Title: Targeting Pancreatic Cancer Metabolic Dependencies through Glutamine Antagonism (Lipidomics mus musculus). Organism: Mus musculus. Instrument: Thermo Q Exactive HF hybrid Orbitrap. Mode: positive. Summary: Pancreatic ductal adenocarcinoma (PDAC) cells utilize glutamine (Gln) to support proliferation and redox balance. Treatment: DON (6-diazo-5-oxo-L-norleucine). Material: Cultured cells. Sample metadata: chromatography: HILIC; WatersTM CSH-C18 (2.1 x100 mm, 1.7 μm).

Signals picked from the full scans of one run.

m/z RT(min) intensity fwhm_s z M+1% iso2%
933.784 2.01 1.6e4 4 - - -
430.285 2.04 7.0e4 9 1 35 -
711.640 2.04 5.5e4 5 - - -
691.625 2.04 2.5e4 6 - - -
913.816 2.04 1.9e4 6 1 63 -
947.800 2.06 8.1e4 6 1 75 27
599.319 2.06 3.9e4 14 - - -
621.301 2.06 3.6e4 13 1 38 -
767.575 2.06 2.3e4 8 1 64 -
643.283 2.06 1.8e4 12 1 41 -
468.308 2.08 6.4e4 9 1 24 -
524.298 2.08 3.4e4 10 1 29 -
401.152 2.08 2.3e4 12 - - -
470.156 2.10 5.9e4 10 1 24 -
505.127 2.10 5.0e4 12 1 23 -
467.181 2.10 3.7e4 12 1 28 -
443.137 2.10 3.2e4 10 1 27 36
527.110 2.10 3.1e4 12 - - -
426.205 2.10 2.6e4 9 1 19 -
747.368 2.10 2.5e4 9 1 46 -
528.114 2.10 2.0e4 12 - - -
399.250 2.12 3.0e4 8 1 27 -
363.196 2.12 2.3e4 10 - - -
353.230 2.12 1.8e4 8 - - -
384.253 2.14 6.6e4 8 1 31 -
581.308 2.14 3.9e4 10 1 39 -
537.879 2.16 1.5e5 20 - - -
555.889 2.16 6.6e4 20 - - -
578.905 2.16 4.2e4 20 - - -
365.209 2.16 2.3e4 16 - - -
533.285 2.16 2.1e4 8 1 21 -
359.211 2.16 2.0e4 8 - - -
544.340 2.16 1.7e4 9 1 31 -
382.343 2.16 1.5e4 10 1 23 -
405.290 2.19 2.1e5 8 1 31 4
494.324 2.19 1.2e5 9 1 27 -
353.259 2.19 1.9e4 5 - - -
516.306 2.19 1.5e4 12 1 30 -
702.500 2.21 1.5e4 8 1 33 -
491.260 2.23 8.8e4 28 1 24 -
411.094 2.23 4.7e4 11 1 29 17
658.474 2.23 3.5e4 8 1 41 -
537.915 2.23 1.9e4 18 - - -
359.988 2.25 6.3e4 8 1 11 44
358.980 2.25 5.2e4 8 - - -
597.937 2.25 4.6e4 20 - - -
535.883 2.25 3.0e4 17 - - -
360.978 2.25 2.8e4 8 - - -
538.882 2.25 2.4e4 20 - - -
358.310 2.25 2.1e4 9 1 26 -
614.448 2.27 5.2e4 8 1 33 -
376.357 2.27 4.1e4 8 1 31 -
547.280 2.27 1.8e4 7 - - -
489.227 2.27 1.7e4 7 1 43 -
570.421 2.30 6.0e4 8 1 28 -
466.235 2.30 2.5e4 9 1 35 -
425.287 2.32 1.9e4 24 - - -
520.340 2.32 1.7e4 14 1 39 -
526.395 2.34 4.6e4 9 1 27 -
454.329 2.34 4.3e4 9 - - -
540.447 2.34 1.6e4 13 - - -
482.324 2.36 3.3e4 8 1 21 -
634.453 2.36 1.9e4 9 1 28 -
403.940 2.36 1.6e4 5 - - -
380.331 2.38 5.1e4 8 1 26 -
380.256 2.38 3.4e4 38 1 24 -
482.369 2.38 2.6e4 9 1 27 -
585.340 2.41 1.6e4 8 - - -
590.427 2.41 1.5e4 12 1 33 -
355.302 2.43 5.9e4 9 1 27 -
496.421 2.43 1.8e4 12 1 28 -
470.317 2.43 1.7e4 8 1 27 -
438.343 2.43 1.5e4 8 - - -
480.345 2.47 3.1e4 9 1 22 -
461.358 2.47 2.5e4 24 - - -
546.400 2.47 1.5e4 13 1 35 -
374.342 2.52 6.8e4 8 1 30 -
430.285 2.52 4.7e4 6 1 25 -
473.265 2.52 2.1e4 28 1 34 -
512.219 2.52 1.9e4 6 1 35 -
419.275 2.52 1.6e4 29 - - -
554.176 2.54 6.7e4 6 1 37 23
436.390 2.54 4.1e4 6 1 27 -
376.357 2.54 3.5e4 6 - - -
452.394 2.54 1.7e4 13 - - -
360.326 2.56 1.4e5 13 1 25 -
445.321 2.56 3.9e4 6 1 29 -
400.318 2.56 1.8e4 13 1 33 -
400.342 2.58 1.8e4 9 - - -
767.702 2.62 2.2e5 5 1 56 16
747.687 2.62 4.2e4 6 1 51 -
399.250 2.62 3.4e4 10 1 32 -
823.638 2.62 3.2e4 8 1 60 20
377.268 2.62 1.5e4 8 - - -
352.263 2.64 2.4e4 8 - - -
382.271 2.67 3.6e4 30 1 29 -
644.495 2.69 1.4e4 10 1 41 -
528.337 2.71 1.2e5 9 1 38 8
468.345 2.71 2.1e4 7 1 25 -
429.261 2.71 1.6e4 7 1 34 -
518.322 2.73 8.5e4 9 1 25 -
583.324 2.73 4.9e4 8 1 26 -
376.357 2.73 3.9e4 8 1 25 -
601.335 2.73 2.7e4 9 1 28 -
623.317 2.73 2.6e4 9 1 29 -
426.358 2.73 2.3e4 7 - - -
600.468 2.73 2.2e4 9 1 34 -
385.263 2.73 1.8e4 9 1 30 -
407.279 2.73 1.6e4 7 - - -
494.266 2.75 2.1e4 8 1 36 -
409.292 2.77 2.2e4 8 - - -
387.310 2.77 2.2e4 7 - - -
526.314 2.77 2.0e4 9 1 31 -
376.321 2.77 1.9e4 10 - - -
556.442 2.80 3.1e4 9 1 29 -
358.346 2.82 1.4e5 10 1 25 3
494.361 2.82 1.9e4 8 - - -
551.381 2.84 1.7e5 8 1 28 6
528.393 2.84 7.3e4 9 - - -
456.192 2.84 5.1e4 46 - - -
463.130 2.84 3.3e4 9 1 27 21
354.243 2.84 2.5e4 7 1 25 -
636.359 2.84 2.3e4 9 1 40 -
633.385 2.84 1.6e4 7 - - -
544.337 2.86 7.5e4 8 1 31 -
512.416 2.86 4.1e4 8 1 32 -
454.292 2.86 2.8e4 8 1 20 -
485.112 2.86 2.4e4 10 1 36 32
482.405 2.86 2.3e4 43 1 34 -
496.188 2.86 2.1e4 8 1 30 -
375.250 2.88 3.6e4 9 1 18 -
353.266 2.88 2.5e4 7 - - -
488.316 2.88 2.0e4 7 - - -
636.424 2.91 4.0e4 9 1 40 -
480.337 2.93 6.4e4 7 1 37 -
468.389 2.93 4.9e4 9 1 34 -
578.410 2.93 2.2e4 12 1 38 -
377.326 2.93 1.6e4 18 1 27 -
425.266 2.97 1.1e5 9 1 27 3
424.363 2.97 5.9e4 9 1 22 -
403.284 2.97 3.9e4 8 1 28 -
441.240 2.97 1.8e4 9 1 38 -
446.219 2.97 1.7e4 7 1 22 -
407.337 2.97 1.6e4 7 - - -
480.309 2.99 7.7e4 8 1 30 -
502.290 2.99 1.9e4 9 1 27 -
502.327 3.01 1.8e4 8 - - -
480.345 3.04 1.4e5 8 1 32 -
371.248 3.04 8.6e4 7 1 26 -
363.310 3.04 4.3e4 8 1 23 -
380.337 3.04 3.3e4 8 1 16 -
488.316 3.04 3.2e4 7 1 33 -
598.453 3.04 2.2e4 9 1 31 -
351.250 3.06 8.3e4 16 1 19 -
354.243 3.08 3.6e4 7 1 28 -
654.332 3.10 1.0e5 8 1 34 9
637.306 3.10 6.0e4 8 1 37 -
695.359 3.10 3.6e4 8 1 34 11
554.426 3.10 1.9e4 7 1 24 -
408.362 3.12 6.8e4 8 1 36 -
504.342 3.15 1.1e5 8 1 23 -
417.240 3.15 4.3e4 9 1 26 -
589.320 3.15 1.5e4 8 - - -
379.284 3.17 1.3e5 8 1 21 -
506.360 3.17 5.8e4 8 1 37 -
533.884 3.17 3.5e4 6 - - -
376.357 3.17 3.4e4 9 1 30 -
510.355 3.17 2.7e4 8 1 27 -
537.915 3.17 2.1e4 6 - - -
538.882 3.17 2.0e4 16 - - -
461.358 3.21 2.1e5 8 1 25 5
438.298 3.21 1.5e5 8 1 27 -
425.287 3.21 1.3e5 8 1 25 60
371.248 3.21 8.2e4 8 - - -
460.280 3.21 3.8e4 8 - - -
482.262 3.21 2.3e4 8 1 29 -
357.290 3.21 1.7e4 8 - - -
445.333 3.21 1.5e4 7 - - -
403.305 3.23 1.2e5 8 1 23 35
512.219 3.23 7.4e4 8 1 29 8
446.317 3.23 3.6e4 8 1 30 -
359.248 3.23 3.1e4 8 1 31 -
490.410 3.23 2.3e4 8 1 29 -
496.188 3.25 4.0e4 7 1 35 -
369.300 3.25 2.0e4 14 - - -
530.358 3.28 8.5e4 8 1 34 6
556.397 3.28 5.4e4 8 1 30 -
353.248 3.28 3.0e4 7 - - -
462.296 3.30 7.1e4 8 1 25 -
484.277 3.30 4.5e4 7 1 25 -
365.277 3.30 1.4e4 7 - - -
377.266 3.32 7.8e4 13 1 22 -
464.314 3.32 6.4e4 7 1 22 -
409.350 3.32 2.9e4 12 1 35 -
486.296 3.32 1.8e4 7 - - -
389.266 3.34 2.4e4 7 - - -
378.248 3.34 1.8e4 46 - - -
358.368 3.34 1.6e4 5 - - -
350.303 3.34 1.5e4 8 1 38 -
363.310 3.36 8.0e4 6 1 21 -
582.413 3.39 1.7e4 5 - - -
391.284 3.41 4.8e4 43 - - -
413.266 3.41 2.2e4 21 - - -
393.297 3.41 1.7e4 43 - - -
488.311 3.43 7.8e4 5 - - -
510.293 3.43 4.1e4 5 - - -
544.369 3.45 2.2e5 9 1 49 -
404.236 3.45 5.2e4 109 - - -
540.317 3.47 4.0e4 16 - - -
411.308 3.49 1.2e5 6 - - -
358.556 3.49 9.7e4 9 - - -
362.181 3.49 8.3e4 6 - - -
610.184 3.51 9.1e4 14 - - -
360.480 3.54 1.8e5 9 - - -
403.281 3.56 2.2e5 6 - - -
621.554 3.56 1.0e5 5 - - -
425.214 3.58 5.5e4 62 - - -
677.457 3.60 7.9e4 12 1 48 -
496.376 3.62 3.2e4 7 - - -
628.499 3.62 2.1e4 5 - - -
546.353 3.64 1.4e5 7 1 25 -
631.331 3.64 2.5e4 5 - - -
411.279 3.64 2.0e4 7 1 35 -
474.249 3.67 5.1e4 7 1 30 -
532.303 3.67 2.1e4 5 - - -
554.176 3.69 1.4e5 7 1 40 25
371.101 3.69 1.2e5 9 - - -
355.070 3.69 3.5e4 12 1 27 13
595.203 3.69 3.3e4 5 1 34 31
372.100 3.69 2.5e4 9 - - -
584.473 3.69 2.3e4 8 1 37 -
373.098 3.69 2.0e4 9 - - -
503.328 3.69 1.9e4 8 - - -
383.276 3.69 1.7e4 9 - - -
559.131 3.69 1.6e4 8 - - -
537.150 3.69 1.5e4 7 - - -
550.387 3.71 9.2e4 7 1 35 -
355.282 3.71 2.3e4 7 - - -
411.093 3.71 1.6e4 34 - - -
520.355 3.71 1.4e4 8 - - -
555.889 3.73 1.5e5 5 1 15 -
597.937 3.73 1.3e5 5 1 19 -
372.287 3.73 9.6e4 7 1 22 -
578.905 3.73 9.5e4 5 - - -
535.884 3.73 9.0e4 5 - - -
537.915 3.73 6.2e4 5 - - -
553.894 3.73 2.8e4 5 - - -
554.905 3.73 2.7e4 5 - - -
619.919 3.73 2.4e4 5 - - -
595.941 3.73 2.0e4 5 - - -
576.910 3.73 1.8e4 5 - - -
398.305 3.76 2.0e5 7 - - -
397.292 3.76 1.5e5 7 1 23 -
375.310 3.76 5.5e4 7 - - -
357.300 3.76 5.2e4 7 1 19 -
540.447 3.76 3.3e4 8 1 31 -
482.324 3.78 1.8e5 7 1 25 -
504.306 3.78 5.0e4 7 1 26 -
526.288 3.78 3.0e4 7 - - -
416.050 3.78 2.4e4 7 - - -
381.299 3.80 4.9e4 9 - - -
419.256 3.80 4.2e4 7 1 27 -
407.399 3.80 3.6e4 7 1 26 -
363.289 3.80 1.8e4 10 - - -
454.328 3.80 1.6e4 10 - - -
399.308 3.82 9.1e4 10 1 25 -
440.364 3.82 4.4e4 7 1 36 -
496.421 3.82 4.4e4 8 1 33 -
469.415 3.82 2.2e4 7 - - -
353.246 3.82 1.5e4 10 - - -
533.884 3.84 1.8e5 5 1 23 -
537.915 3.84 1.7e5 5 - - -
554.906 3.84 1.5e5 4 - - -
553.894 3.84 1.3e5 4 - - -
353.266 3.84 8.3e4 7 - - -
595.941 3.84 8.2e4 5 - - -
619.918 3.84 7.5e4 4 - - -
593.942 3.84 7.3e4 5 - - -
576.910 3.84 7.3e4 5 - - -
574.911 3.84 6.5e4 5 - - -
619.882 3.84 5.1e4 8 - - -
593.906 3.84 4.9e4 5 - - -
478.865 3.84 4.8e4 8 - - -
429.297 3.84 4.7e4 7 1 32 -
551.895 3.84 3.3e4 7 - - -
531.889 3.84 3.3e4 7 - - -
377.326 3.84 3.2e4 8 1 20 -
552.910 3.84 2.2e4 5 - - -
407.315 3.84 1.7e4 7 - - -
455.395 3.84 1.5e4 5 - - -
452.394 3.89 4.8e4 7 1 22 -
628.195 3.89 3.0e4 13 1 46 -
371.326 3.89 2.5e4 7 - - -
383.328 3.93 1.6e4 9 - - -
374.378 3.95 2.1e5 7 1 25 4
425.323 3.95 2.6e4 8 1 26 -
508.376 3.97 8.9e4 8 1 29 -
353.266 3.97 8.1e4 8 - - -
351.250 3.97 5.7e4 9 1 16 -
539.384 3.97 4.8e4 7 1 32 -
395.256 3.97 4.0e4 6 1 21 -
408.368 3.97 3.4e4 6 1 22 -
735.575 3.97 3.3e4 5 - - -
391.341 3.97 2.4e4 6 - - -
464.259 3.97 2.3e4 6 - - -
499.231 3.97 2.1e4 6 - - -
357.300 3.97 2.1e4 8 - - -
356.291 3.97 1.7e4 109 - - -
491.260 4.00 2.2e5 16 1 24 4
461.285 4.00 3.1e4 42 1 32 -
520.312 4.00 2.5e4 16 - - -
453.241 4.00 1.6e4 60 - - -
685.203 4.00 1.5e4 63 1 65 -
464.212 4.00 1.5e4 16 1 33 -
365.389 4.02 7.1e4 7 1 24 -
444.379 4.02 1.7e4 7 - - -
560.400 4.04 6.9e4 5 1 45 -
436.393 4.04 3.7e4 7 1 29 -
487.360 4.04 2.1e4 5 - - -
387.279 4.06 1.6e5 7 1 26 -
363.287 4.06 1.4e5 13 1 20 -
432.332 4.06 5.0e4 39 - - -
417.298 4.06 1.4e4 7 - - -
684.203 4.08 2.5e4 110 - - -
359.240 4.08 1.7e4 39 - - -
461.358 4.10 5.5e4 135 1 29 -
360.326 4.10 4.3e4 14 1 35 -
532.374 4.10 3.5e4 6 1 27 -
670.309 4.10 2.7e4 6 - - -
653.283 4.10 2.2e4 5 - - -
711.336 4.10 1.9e4 6 - - -
500.322 4.10 1.6e4 26 1 37 -
483.381 4.13 5.1e4 5 1 37 -
443.388 4.13 2.6e4 5 - - -
425.378 4.13 2.2e4 5 - - -
519.452 4.13 2.0e4 5 - - -
413.337 4.13 1.8e4 5 - - -
538.386 4.13 1.5e4 5 - - -
511.283 4.15 1.6e5 6 1 30 7
369.351 4.15 1.3e5 6 1 31 -
552.309 4.15 7.9e4 6 1 29 -
596.260 4.15 7.3e4 6 1 26 -
593.286 4.15 2.9e4 6 1 33 -
631.231 4.15 2.8e4 6 - - -
569.241 4.15 2.8e4 6 1 35 31
478.389 4.15 2.7e4 35 - - -
653.214 4.15 2.3e4 6 - - -
654.219 4.15 2.0e4 6 - - -
681.238 4.15 1.5e4 6 - - -
466.329 4.17 1.1e5 6 1 28 -
693.489 4.17 3.6e4 8 1 54 -
430.389 4.17 3.0e4 6 1 26 -
488.311 4.17 2.5e4 6 1 32 -
510.293 4.17 1.7e4 6 - - -
717.490 4.21 2.1e4 8 1 50 -
400.378 4.21 1.5e4 8 - - -
405.297 4.26 6.1e4 18 1 26 -
444.380 4.26 1.5e4 7 - - -
393.308 4.28 1.4e4 7 - - -
468.345 4.30 9.2e4 8 1 23 -
480.347 4.30 2.8e4 7 1 37 -
490.327 4.30 2.4e4 8 1 29 -
512.309 4.30 1.4e4 7 - - -
351.287 4.32 1.8e5 7 1 23 -
371.326 4.32 3.5e4 8 1 18 -
381.297 4.34 4.9e4 8 1 24 -
383.363 4.34 2.2e4 7 - - -
384.358 4.34 2.1e4 5 - - -
408.368 4.36 2.1e5 7 1 23 -
429.297 4.36 9.5e4 8 1 25 -
373.331 4.36 2.3e4 7 - - -
498.301 4.36 1.7e4 5 - - -
393.420 4.36 1.6e4 5 - - -
381.347 4.36 1.5e4 5 - - -
429.089 4.39 1.7e4 67 - - -
355.368 4.41 2.1e5 8 1 25 3
457.349 4.41 2.4e4 59 - - -
450.341 4.41 1.6e4 33 - - -
943.421 4.43 8.1e4 5 1 60 22
907.350 4.43 8.1e4 5 1 54 16
972.473 4.43 2.6e4 7 1 60 -
986.488 4.43 2.4e4 5 - - -
923.324 4.43 2.4e4 5 - - -
371.315 4.45 2.2e5 42 1 25 -
434.384 4.47 1.4e5 7 1 23 -
455.313 4.47 5.9e4 7 1 29 -
449.338 4.47 5.1e4 37 - - -
544.379 4.50 3.8e4 5 1 32 -
414.269 4.50 2.9e4 38 - - -
410.374 4.50 1.6e4 7 - - -
383.399 4.50 1.5e4 7 - - -
374.303 4.52 6.2e4 7 1 22 -
693.489 4.52 4.1e4 8 1 62 17
421.234 4.54 4.9e4 7 1 23 -
426.336 4.54 1.5e4 5 1 35 -
497.374 4.58 2.1e4 7 1 36 -
480.347 4.58 2.0e4 7 - - -
628.195 4.63 1.6e5 7 1 56 33
386.374 4.63 9.7e4 7 - - -
677.617 4.63 5.8e4 5 1 48 -
